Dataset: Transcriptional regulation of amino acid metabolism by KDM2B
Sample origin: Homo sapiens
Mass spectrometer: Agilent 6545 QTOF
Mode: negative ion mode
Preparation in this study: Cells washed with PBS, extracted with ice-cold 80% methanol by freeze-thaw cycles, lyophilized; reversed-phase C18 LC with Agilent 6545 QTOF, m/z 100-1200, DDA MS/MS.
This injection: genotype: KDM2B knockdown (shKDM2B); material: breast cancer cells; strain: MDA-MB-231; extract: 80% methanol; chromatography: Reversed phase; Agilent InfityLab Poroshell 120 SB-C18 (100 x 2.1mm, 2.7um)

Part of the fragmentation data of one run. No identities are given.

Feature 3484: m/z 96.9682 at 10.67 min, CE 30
78.9574/100%
79.9557/8%

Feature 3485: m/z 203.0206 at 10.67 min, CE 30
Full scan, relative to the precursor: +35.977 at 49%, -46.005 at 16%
129.0198/8%
130.0167/20%
157.0152/34%
158.0108/100%
182.9877/6%

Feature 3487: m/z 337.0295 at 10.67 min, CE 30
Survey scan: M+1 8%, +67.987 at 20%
70.9584/25%
166.9917/14%
186.9970/11%
193.0070/57%
204.9881/21%
213.0137/59%
232.9855/100%
236.9968/12%
252.9900/21%
256.9832/23%
285.1851/9%
288.2055/10%

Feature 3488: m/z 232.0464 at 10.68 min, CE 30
68.9942/8%
86.0092/3%
87.0052/3%
99.9243/4%
101.0036/8%
102.0036/8%
102.9997/4%
112.9848/9%
190.9915/9%
192.9924/4%
204.9881/5%
210.9993/7%
212.9989/4%
232.0474/100%

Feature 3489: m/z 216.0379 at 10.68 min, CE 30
86.0085/10%
87.0052/5%
144.0330/3%
147.0878/3%
152.9959/2%
166.9917/4%
171.0303/3%
174.9995/4%
176.9971/5%
194.9862/3%
197.0032/7%
199.0223/4%
205.1497/3%
216.0384/100%

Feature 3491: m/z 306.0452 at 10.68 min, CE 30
130.0155/12%
131.0122/20%
173.0270/12%
174.0242/92%
175.0193/100%
218.0310/6%
220.9830/6%
244.0288/14%
262.0389/16%
263.0352/8%
266.9879/5%
287.0391/20%
288.0335/62%
289.0321/17%

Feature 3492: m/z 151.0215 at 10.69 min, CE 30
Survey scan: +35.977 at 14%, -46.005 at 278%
104.0196/16%
105.0159/100%
105.9778/6%
131.0120/30%

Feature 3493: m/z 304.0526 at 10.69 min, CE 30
130.0153/14%
154.9915/17%
172.0296/12%
173.0268/80%
174.0240/100%
175.0193/21%
181.0084/19%
198.9984/13%
220.9830/21%
244.9830/13%
261.0397/20%
264.9923/16%
286.0410/40%
287.0385/75%

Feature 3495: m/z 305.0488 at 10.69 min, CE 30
130.0154/20%
131.0123/11%
173.0270/39%
174.0243/100%
175.0194/39%
181.0084/9%
201.0132/10%
220.9823/16%
261.0441/13%
262.0394/18%
264.9883/10%
286.0427/14%
287.0393/48%
288.0336/46%

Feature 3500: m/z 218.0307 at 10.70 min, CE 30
71.0929/1%
86.0084/3%
87.0051/7%
131.0123/1%
144.0314/1%
145.0284/1%
170.9857/1%
172.0277/2%
173.0249/3%
178.9904/1%
198.9984/1%
200.0185/2%
201.0159/2%
218.0310/100%

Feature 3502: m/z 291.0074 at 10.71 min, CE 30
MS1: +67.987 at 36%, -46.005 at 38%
129.0198/7%
130.0166/36%
131.0122/27%
145.0285/23%
166.9917/17%
186.9971/100%
204.9881/10%
207.0047/34%
210.9993/9%
218.0310/17%
230.9883/19%
261.0397/9%
262.0386/7%
270.9797/14%

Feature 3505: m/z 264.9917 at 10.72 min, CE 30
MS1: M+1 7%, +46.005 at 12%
68.9943/52%
112.9848/100%
131.0122/9%
133.0163/6%
194.9890/5%
204.9909/4%
218.0310/4%
219.0268/6%
224.9971/4%
244.9830/6%
264.9909/8%

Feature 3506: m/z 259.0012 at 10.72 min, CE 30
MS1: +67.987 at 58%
128.0234/25%
129.0197/100%
130.0166/67%
131.0123/7%
154.9912/22%
174.9970/47%
192.9899/6%
195.0043/6%
198.9984/6%
216.0384/24%
217.0358/15%
218.9869/6%
238.9958/7%
242.0348/11%

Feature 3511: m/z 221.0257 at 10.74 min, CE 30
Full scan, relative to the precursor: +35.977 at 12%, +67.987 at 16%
89.0034/23%
92.9938/11%
113.0008/9%
131.0123/15%
137.0004/7%
145.0268/8%
154.9915/41%
157.0077/9%
174.0241/40%
175.0190/100%
176.0184/9%
180.9922/12%
185.8742/12%
200.9970/8%

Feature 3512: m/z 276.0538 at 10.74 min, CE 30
129.0198/9%
130.0166/70%
131.0123/100%
144.0313/31%
145.0285/46%
192.9895/37%
201.1133/15%
231.0482/8%
232.0471/28%
233.0429/13%
236.9968/7%
254.9865/7%
258.0454/7%
276.0550/8%

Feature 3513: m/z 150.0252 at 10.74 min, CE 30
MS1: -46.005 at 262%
104.0195/77%
105.0158/100%
121.9898/9%
122.9514/10%
130.0153/21%
131.0123/37%

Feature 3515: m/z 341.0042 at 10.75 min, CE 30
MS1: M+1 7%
113.0236/6%
169.2202/4%
216.9902/85%
236.9964/100%
257.0027/14%
260.9757/7%
280.9838/7%

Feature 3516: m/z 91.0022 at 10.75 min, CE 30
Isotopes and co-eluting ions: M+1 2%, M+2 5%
71.1413/100%

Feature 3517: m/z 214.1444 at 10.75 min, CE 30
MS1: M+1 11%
153.1270/20%
166.9917/3%
170.1553/2%
171.1024/2%
174.9995/3%
194.9867/6%
196.1327/2%
197.1186/42%
198.1199/3%
214.1446/100%

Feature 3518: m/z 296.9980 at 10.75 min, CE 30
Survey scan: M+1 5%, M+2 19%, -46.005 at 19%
68.9944/53%
112.9837/100%
162.9978/7%
213.0137/7%
216.9904/4%
228.9901/4%
236.9968/6%
256.9832/13%
276.9883/10%

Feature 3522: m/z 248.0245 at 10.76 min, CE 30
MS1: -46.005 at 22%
130.0167/17%
130.9910/58%
173.0270/16%
174.0242/67%
175.0190/34%
201.0213/21%
202.0198/71%
203.0145/57%
206.9874/19%
217.0328/28%
218.0307/100%
219.0266/63%
226.9950/18%
228.9901/32%

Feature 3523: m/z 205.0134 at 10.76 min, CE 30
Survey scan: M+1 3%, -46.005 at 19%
130.0167/11%
131.0123/24%
158.0108/37%
159.0083/100%

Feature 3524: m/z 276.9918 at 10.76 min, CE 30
130.0154/35%
131.0124/100%
144.0311/12%
145.0284/45%
192.9876/72%
193.9906/4%
212.9952/12%
216.9908/10%
232.0473/18%
233.0433/26%
236.9968/8%
245.0230/5%
257.0066/5%
258.0415/7%

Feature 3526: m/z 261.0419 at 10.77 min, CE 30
129.0198/28%
130.0166/100%
131.0123/59%
217.0356/17%
218.0308/24%
243.0304/9%
244.0290/9%
261.0430/9%

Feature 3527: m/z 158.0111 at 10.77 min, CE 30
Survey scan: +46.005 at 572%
59.0125/9%
86.9921/5%
89.0233/5%
92.9947/8%
97.0644/5%
102.9878/10%
113.0589/4%
114.9874/12%
129.0198/13%
130.0166/100%
131.0121/92%
158.0112/24%

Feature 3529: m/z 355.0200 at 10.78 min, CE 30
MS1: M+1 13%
58.0517/5%
190.9915/12%
204.9881/16%
210.9991/63%
231.0046/100%
242.9841/6%
251.0130/35%
254.9903/10%
260.8717/6%
266.9879/6%
270.9797/15%
274.9967/10%
312.0356/7%
314.9894/9%

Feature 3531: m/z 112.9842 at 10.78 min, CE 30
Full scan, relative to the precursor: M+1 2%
68.9944/100%

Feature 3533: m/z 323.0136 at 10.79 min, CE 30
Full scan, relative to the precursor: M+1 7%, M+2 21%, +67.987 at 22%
72.0631/8%
178.9927/9%
192.9874/13%
198.9983/79%
207.0383/6%
216.9874/12%
219.0052/100%
222.9844/7%
239.0103/31%
242.9877/22%
252.2968/7%
262.9948/20%
282.9824/23%
302.9837/8%

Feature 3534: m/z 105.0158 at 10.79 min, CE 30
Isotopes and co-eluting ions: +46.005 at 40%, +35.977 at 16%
51.4796/29%
51.7268/35%
54.5551/32%
66.5720/32%
70.3125/100%

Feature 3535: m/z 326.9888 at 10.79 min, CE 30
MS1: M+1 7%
203.0121/4%
223.0192/5%
242.9874/100%
266.9879/4%
286.9934/6%

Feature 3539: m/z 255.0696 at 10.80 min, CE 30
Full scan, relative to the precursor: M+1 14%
51.0202/1%
70.8808/2%
92.9938/3%
149.0013/1%
151.0157/5%
170.9856/7%
174.9995/1%
186.9970/2%
190.9940/3%
191.1067/3%
194.9862/7%
214.9946/14%
234.9989/5%
255.0714/100%

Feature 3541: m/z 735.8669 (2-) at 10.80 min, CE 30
226.1185/23%
361.1873/23%
379.1988/100%
396.2242/61%
504.2387/64%
504.7345/38%
519.2367/27%
694.3384/67%
694.8382/33%
703.3412/26%
709.3417/28%
1009.4855/96%
1010.4849/35%
1039.4904/37%

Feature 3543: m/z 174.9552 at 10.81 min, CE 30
118.9647/10%
146.9592/100%
154.9917/7%
160.9750/5%
174.9555/13%

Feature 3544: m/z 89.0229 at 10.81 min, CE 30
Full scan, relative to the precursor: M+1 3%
60.2191/5%
60.9915/11%
67.0673/5%
71.5821/5%
76.4196/5%
79.6878/7%
89.0233/100%

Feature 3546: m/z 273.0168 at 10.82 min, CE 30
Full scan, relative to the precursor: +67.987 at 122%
129.0198/36%
130.0153/32%
143.0348/16%
149.0013/16%
166.9917/18%
169.0076/74%
186.9994/15%
189.0141/56%
192.9924/23%
204.9881/27%
212.9989/23%
230.0521/17%
232.9821/100%
252.9900/26%

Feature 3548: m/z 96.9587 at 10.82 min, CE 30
78.9574/68%
79.9556/4%
96.9584/100%

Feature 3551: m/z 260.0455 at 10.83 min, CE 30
128.0233/5%
129.0198/56%
130.0166/100%
131.0123/26%
216.0386/10%
217.0327/25%
218.0310/11%
242.0346/8%
243.0306/11%
260.0464/8%

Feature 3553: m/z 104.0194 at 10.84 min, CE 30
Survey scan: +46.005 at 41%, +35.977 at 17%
53.4968/92%
62.3586/94%
72.3021/100%

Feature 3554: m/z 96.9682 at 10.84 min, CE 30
78.9574/100%
79.9558/7%

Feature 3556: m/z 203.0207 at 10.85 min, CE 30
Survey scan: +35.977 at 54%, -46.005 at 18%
129.0198/7%
130.0152/21%
157.0152/35%
158.0108/100%
182.9854/6%

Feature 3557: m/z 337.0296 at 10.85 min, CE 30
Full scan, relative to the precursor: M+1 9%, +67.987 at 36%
91.9564/11%
140.9962/9%
144.1052/9%
173.0011/11%
193.0075/41%
204.9881/28%
213.0134/62%
232.9858/100%
236.9968/17%
252.9900/38%
254.9865/10%
257.0067/16%
277.0146/15%
296.9962/15%

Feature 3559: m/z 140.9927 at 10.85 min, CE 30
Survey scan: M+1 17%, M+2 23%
79.1547/90%
80.9529/100%
93.8322/96%
95.6532/100%
111.8083/84%

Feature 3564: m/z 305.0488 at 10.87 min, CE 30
130.0153/15%
131.0122/18%
173.0271/39%
174.0243/100%
175.0192/53%
181.0061/11%
220.9832/19%
244.9829/20%
261.0433/15%
262.0386/12%
264.9923/10%
286.0412/13%
287.0396/51%
288.0335/49%

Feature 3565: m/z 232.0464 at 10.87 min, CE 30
68.9942/5%
87.0052/4%
99.9243/3%
101.0036/8%
102.0038/10%
103.0007/4%
112.9837/3%
164.9957/4%
166.9917/4%
190.9915/5%
192.9899/5%
210.9993/5%
212.9960/8%
232.0474/100%

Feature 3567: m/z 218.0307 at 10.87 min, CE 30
86.0085/2%
87.0051/6%
130.0166/1%
131.0123/1%
142.9926/1%
144.0314/1%
170.9857/2%
172.0273/2%
173.0244/3%
178.9927/1%
198.9984/1%
200.0193/2%
201.0159/1%
218.0310/100%

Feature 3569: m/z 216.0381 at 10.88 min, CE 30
85.0125/3%
86.0085/8%
87.0052/4%
116.0141/2%
146.9863/3%
152.9959/4%
166.9917/3%
171.1024/4%
176.9971/4%
194.9862/4%
197.0032/9%
198.0274/3%
199.0223/6%
216.0385/100%

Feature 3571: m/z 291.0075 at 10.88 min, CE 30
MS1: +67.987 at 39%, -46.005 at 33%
129.0198/12%
130.0164/50%
131.0122/45%
145.0285/27%
166.9917/15%
186.9991/100%
204.9881/16%
207.0044/48%
210.9993/14%
218.0310/11%
227.0113/14%
230.9883/22%
250.9943/15%
270.9797/12%

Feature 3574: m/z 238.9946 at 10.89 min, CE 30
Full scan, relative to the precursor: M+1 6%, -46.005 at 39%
108.9887/30%
132.9889/56%
146.9846/16%
154.9913/85%
168.9908/9%
170.9860/100%
174.9973/21%
178.9927/32%
194.9191/9%
195.1387/10%
198.9824/65%
218.9869/70%
221.0235/14%
238.9923/34%

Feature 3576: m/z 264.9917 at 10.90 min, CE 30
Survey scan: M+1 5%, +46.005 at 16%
68.9943/52%
112.9837/100%
130.9910/13%
133.0163/7%
194.9883/11%
204.9909/5%
219.0262/6%
244.9830/8%
264.9897/8%

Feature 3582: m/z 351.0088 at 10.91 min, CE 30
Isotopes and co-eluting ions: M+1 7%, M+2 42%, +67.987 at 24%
89.9442/10%
130.8333/10%
187.0164/22%
197.0032/14%
198.9984/20%
206.9874/34%
218.0310/23%
219.0263/76%
226.9948/99%
244.9867/13%
246.9986/100%
267.0045/31%
333.0427/13%
342.9850/12%

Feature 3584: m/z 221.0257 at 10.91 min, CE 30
89.0036/26%
113.0008/9%
116.9945/6%
130.0153/6%
131.0123/17%
137.0004/11%
154.9914/36%
160.2018/5%
174.0243/36%
175.0191/100%
176.0184/9%
181.0084/12%
192.9874/7%
200.9970/8%

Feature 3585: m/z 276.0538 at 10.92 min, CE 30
129.0199/9%
130.0166/72%
131.0122/100%
144.0313/34%
145.0282/50%
192.9898/42%
216.9904/6%
232.0471/25%
233.0426/16%
236.9968/6%
244.0293/6%
254.9865/9%
258.0415/7%
276.0556/10%

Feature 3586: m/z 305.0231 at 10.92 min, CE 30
130.0153/15%
131.0123/12%
173.0269/38%
174.0242/100%
175.0193/48%
201.0127/12%
220.9833/18%
244.0257/11%
244.9830/12%
261.0438/14%
262.0383/15%
286.0421/12%
287.0391/56%
288.0332/43%

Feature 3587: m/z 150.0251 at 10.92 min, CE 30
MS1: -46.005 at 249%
101.0036/8%
104.0197/68%
105.0158/100%
107.0486/9%
124.8970/9%
130.0153/24%
131.0122/45%

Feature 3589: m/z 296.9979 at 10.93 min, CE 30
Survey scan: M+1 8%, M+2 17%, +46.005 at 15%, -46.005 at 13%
68.9943/56%
112.9838/100%
144.9904/6%
162.9978/6%
226.9950/8%
229.1341/12%
236.9968/5%
256.9832/9%
276.9927/7%
296.9961/4%

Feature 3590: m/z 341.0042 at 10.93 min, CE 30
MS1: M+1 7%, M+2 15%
86.0235/44%
112.0025/15%
137.0704/6%
180.1138/17%
216.9903/80%
224.1035/7%
229.1348/12%
236.9965/100%
255.1140/9%
257.0029/16%
260.9797/7%
280.9838/10%
289.9490/5%
300.9926/5%

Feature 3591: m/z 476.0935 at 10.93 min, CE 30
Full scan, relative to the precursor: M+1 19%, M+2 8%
58.9948/7%
102.9849/6%
145.9907/27%
167.9724/100%
189.0265/5%
223.0160/5%
229.1344/15%
298.1549/5%

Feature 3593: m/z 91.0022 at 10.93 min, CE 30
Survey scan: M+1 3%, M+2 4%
54.2609/91%
58.8002/100%

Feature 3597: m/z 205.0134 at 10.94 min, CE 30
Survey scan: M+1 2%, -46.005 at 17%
130.0167/11%
131.0123/23%
158.0108/38%
159.0083/100%

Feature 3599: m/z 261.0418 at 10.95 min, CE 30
129.0198/26%
130.0166/100%
131.0123/60%
217.0356/17%
218.0309/24%
243.0304/9%
244.0290/10%
261.0430/9%

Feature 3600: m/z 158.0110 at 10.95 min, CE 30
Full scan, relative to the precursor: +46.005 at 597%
86.9921/6%
92.9938/5%
97.0644/4%
102.9869/9%
112.0048/5%
114.9874/12%
129.0198/6%
130.0165/92%
131.0123/100%
158.0105/22%

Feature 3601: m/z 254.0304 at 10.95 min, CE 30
134.0364/9%
151.0157/6%
166.0257/5%
166.9917/6%
169.0075/5%
170.9878/7%
177.0194/100%
178.0222/5%
194.9862/5%
214.9945/10%
232.9819/10%
234.9989/5%

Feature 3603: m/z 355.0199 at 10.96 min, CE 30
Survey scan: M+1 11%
159.8427/4%
167.9971/5%
190.9940/8%
204.9874/21%
210.9993/58%
228.2295/5%
231.0047/100%
232.0072/9%
246.9994/6%
251.0142/31%
254.9903/10%
270.9797/10%
274.9967/17%

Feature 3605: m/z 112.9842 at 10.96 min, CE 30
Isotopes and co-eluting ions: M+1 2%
68.9943/100%
70.6042/7%
112.9848/6%

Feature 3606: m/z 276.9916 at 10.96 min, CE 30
130.0166/30%
131.0122/100%
144.0311/14%
145.0283/45%
192.9899/54%
212.9960/5%
216.9903/8%
232.0475/13%
233.0425/18%
236.9966/8%
257.0066/4%
258.0454/4%
259.0391/5%

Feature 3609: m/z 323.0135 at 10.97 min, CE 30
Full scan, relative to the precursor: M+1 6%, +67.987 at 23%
178.9927/11%
192.9874/17%
198.9986/82%
200.0006/9%
214.9912/8%
216.9874/15%
219.0055/100%
222.9812/9%
239.0110/27%
242.9877/17%
254.9865/8%
262.9948/20%
282.9824/25%
302.9837/8%

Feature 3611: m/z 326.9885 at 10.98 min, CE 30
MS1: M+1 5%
92.9938/4%
242.9873/100%
266.9856/14%
286.9934/4%

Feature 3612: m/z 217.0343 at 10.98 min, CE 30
70.0571/3%
86.0085/6%
87.0051/5%
110.9875/1%
130.0166/1%
144.0314/1%
152.9959/1%
171.0303/2%
172.0274/5%
176.9971/1%
197.0032/2%
199.0223/2%
200.0199/3%
217.0329/100%

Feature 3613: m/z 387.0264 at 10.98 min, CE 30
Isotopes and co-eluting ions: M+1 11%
72.0636/17%
132.0827/9%
202.9902/11%
222.9968/69%
238.8242/10%
243.0058/100%
254.9865/15%
263.0120/70%
266.9879/14%
282.9824/57%
286.9980/12%
302.9837/14%

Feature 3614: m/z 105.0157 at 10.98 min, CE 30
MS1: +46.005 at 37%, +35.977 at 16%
51.0846/96%
57.7517/100%

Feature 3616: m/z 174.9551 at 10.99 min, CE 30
118.9648/8%
146.9608/100%
154.9916/7%
160.9756/7%
174.9553/14%

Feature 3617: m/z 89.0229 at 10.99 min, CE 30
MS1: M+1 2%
51.0168/5%
59.0125/5%
60.9920/5%
67.0793/4%
89.0233/100%

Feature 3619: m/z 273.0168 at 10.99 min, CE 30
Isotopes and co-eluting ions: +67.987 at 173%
129.0198/33%
130.0167/23%
143.0364/21%
144.0314/14%
166.9917/12%
169.0077/63%
186.9970/17%
189.0142/23%
192.9899/21%
204.9881/32%
212.9960/28%
230.0521/13%
232.9853/100%
252.9884/50%

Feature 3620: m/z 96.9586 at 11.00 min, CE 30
78.9574/74%
79.9556/4%
96.9584/100%

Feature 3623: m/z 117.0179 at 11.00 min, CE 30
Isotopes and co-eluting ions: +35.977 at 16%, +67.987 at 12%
51.2808/32%
64.7252/34%
64.8424/35%
73.0283/100%
84.3569/33%
99.9243/38%

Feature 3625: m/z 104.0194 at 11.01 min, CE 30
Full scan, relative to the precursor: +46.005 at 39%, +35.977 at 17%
55.2177/41%
57.6747/44%
61.1200/48%
67.7497/41%
70.7220/100%
79.4528/46%
83.4855/40%

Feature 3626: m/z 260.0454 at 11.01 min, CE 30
128.0234/6%
129.0198/61%
130.0166/100%
131.0122/28%
154.9920/4%
216.0386/9%
217.0357/27%
218.0311/12%
242.0351/7%
243.0303/13%
260.0466/7%

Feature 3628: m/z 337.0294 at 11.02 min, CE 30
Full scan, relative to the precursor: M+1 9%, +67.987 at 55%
112.9837/10%
166.9917/18%
173.0011/13%
193.0074/48%
204.9881/32%
213.0128/57%
232.9852/100%
236.9968/12%
252.9900/22%
256.9832/23%
276.9927/18%
278.2475/11%
297.0010/12%
316.9817/13%

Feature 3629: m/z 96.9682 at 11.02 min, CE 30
78.9574/100%
79.9563/5%

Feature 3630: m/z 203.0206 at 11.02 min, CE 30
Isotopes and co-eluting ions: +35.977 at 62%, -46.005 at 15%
116.9945/4%
129.0198/9%
130.0167/21%
157.0153/32%
158.0108/100%
174.0244/4%
182.9856/10%

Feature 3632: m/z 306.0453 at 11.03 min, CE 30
130.0164/18%
131.0124/21%
173.0266/13%
174.0241/82%
175.0192/100%
220.9830/8%
242.9841/8%
244.0290/15%
262.0379/18%
263.0352/8%
266.9879/6%
287.0392/22%
288.0333/63%
289.0330/19%

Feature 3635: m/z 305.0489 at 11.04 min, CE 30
130.0151/12%
131.0121/15%
173.0268/38%
174.0242/100%
175.0192/46%
181.0065/11%
216.9911/11%
220.9830/11%
244.9830/18%
261.0424/11%
262.0395/12%
264.9898/13%
287.0392/52%
288.0338/44%

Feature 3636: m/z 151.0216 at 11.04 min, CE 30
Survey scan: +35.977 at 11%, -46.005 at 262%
104.0196/22%
105.0159/100%
122.9514/12%
130.0167/8%
131.0123/24%

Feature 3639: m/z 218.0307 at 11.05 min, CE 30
70.9595/1%
86.0087/3%
87.0052/7%
131.0123/1%
144.0314/1%
145.0284/1%
170.9857/1%
172.0278/2%
173.0244/3%
178.9904/1%
198.9824/1%
200.0194/2%
201.0159/2%
218.0310/100%

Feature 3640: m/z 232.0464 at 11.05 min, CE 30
68.9942/5%
87.0052/7%
99.9243/3%
101.0036/7%
102.0036/8%
116.9945/3%
164.9957/3%
173.0011/3%
190.9915/5%
193.0077/3%
204.9881/3%
210.9993/7%
213.0136/5%
232.0474/100%

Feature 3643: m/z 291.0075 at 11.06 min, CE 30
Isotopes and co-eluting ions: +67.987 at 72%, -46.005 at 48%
71.9512/9%
130.0154/44%
131.0121/42%
145.0285/29%
166.9917/9%
186.9971/100%
204.9909/16%
207.0040/41%
210.9993/11%
218.0310/15%
230.9883/27%
243.0308/10%
250.9943/13%
270.9779/29%

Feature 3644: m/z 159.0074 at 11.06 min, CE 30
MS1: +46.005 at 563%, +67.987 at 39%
86.9921/5%
92.9947/4%
97.0644/8%
102.9878/12%
114.9874/10%
130.0165/32%
131.0121/100%
131.9834/5%
159.0082/26%

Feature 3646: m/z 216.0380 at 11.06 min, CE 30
64.0441/2%
72.9355/3%
85.0125/4%
86.0086/12%
87.0052/6%
111.0063/2%
130.0167/3%
146.9863/4%
171.0303/3%
176.9971/4%
194.9862/4%
197.0032/5%
199.0223/5%
216.0384/100%

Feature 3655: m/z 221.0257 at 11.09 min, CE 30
89.0034/17%
92.9938/7%
113.0008/6%
131.0123/15%
137.0004/8%
145.0285/6%
154.9917/27%
157.0077/8%
174.0239/27%
175.0193/100%
176.0184/10%
180.9922/14%
185.8742/10%
200.9970/8%

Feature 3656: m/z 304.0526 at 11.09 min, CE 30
129.0198/15%
154.9915/15%
173.0268/96%
174.0242/100%
175.0188/32%
181.0084/19%
216.9904/19%
220.9830/20%
224.9971/14%
244.9830/24%
261.0437/16%
264.9923/18%
286.0413/55%
287.0396/77%

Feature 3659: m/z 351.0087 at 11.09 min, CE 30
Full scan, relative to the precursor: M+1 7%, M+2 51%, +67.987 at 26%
86.0509/9%
187.0164/19%
198.9957/15%
206.9874/27%
218.0310/19%
219.0266/62%
226.9947/72%
246.9993/100%
262.9948/10%
267.0086/33%
314.0319/14%
315.0266/12%
333.0485/11%
334.0365/9%
